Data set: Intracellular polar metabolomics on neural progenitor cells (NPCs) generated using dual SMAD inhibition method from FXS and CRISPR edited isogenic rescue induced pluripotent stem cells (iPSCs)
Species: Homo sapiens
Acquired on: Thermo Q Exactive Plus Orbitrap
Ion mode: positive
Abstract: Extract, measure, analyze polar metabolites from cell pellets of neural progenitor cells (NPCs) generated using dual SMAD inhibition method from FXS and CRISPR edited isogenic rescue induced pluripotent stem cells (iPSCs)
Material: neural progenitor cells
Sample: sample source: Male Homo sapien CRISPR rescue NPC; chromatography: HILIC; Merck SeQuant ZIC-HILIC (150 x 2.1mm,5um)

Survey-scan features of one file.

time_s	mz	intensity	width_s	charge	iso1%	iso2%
462	656.069	5.3e4	9	-	-	-
462	174.076	5.0e4	9	-	-	-
463	156.984	4.3e5	29	-	-	-
463	274.092	3.2e5	13	-	-	-
463	292.102	1.3e5	11	-	-	-
463	127.050	1.1e5	47	-	-	-
463	380.111	8.3e4	6	-	-	-
463	233.149	5.9e4	23	-	-	-
463	174.994	5.3e4	19	-	-	-
465	310.113	3.4e5	14	-	-	-
465	198.010	3.0e5	29	-	-	-
465	158.981	1.3e5	30	-	-	-
465	220.118	9.3e4	34	-	-	-
465	225.087	8.3e4	23	-	-	-
465	85.029	7.7e4	22	-	-	-
465	365.206	7.1e4	42	-	-	-
465	313.175	6.2e4	44	-	-	-
466	114.055	3.8e5	70	-	-	-
466	195.080	3.5e5	7	-	-	-
466	362.101	1.8e5	16	-	-	-
466	132.065	1.8e5	24	-	-	-
466	154.050	1.3e5	34	-	-	-
466	215.102	1.2e5	51	-	-	-
466	247.140	1.2e5	14	-	-	-
466	186.076	9.9e4	60	-	-	-
466	232.082	8.8e4	13	-	-	-
466	222.097	8.7e4	16	-	-	-
466	161.092	8.5e4	16	-	-	-
466	164.128	8.0e4	60	-	-	-
466	332.095	7.8e4	7	-	-	-
466	216.086	6.7e4	14	-	-	-
466	165.139	5.0e4	10	-	-	-
468	251.123	4.0e5	11	-	-	-
468	180.138	1.9e5	14	-	-	-
468	183.149	1.8e5	11	-	-	-
468	277.199	1.7e5	24	-	-	-
468	284.196	1.6e5	17	-	-	-
468	303.137	1.6e5	21	-	-	-
468	191.081	1.6e5	40	-	-	-
468	118.082	1.5e5	61	-	-	-
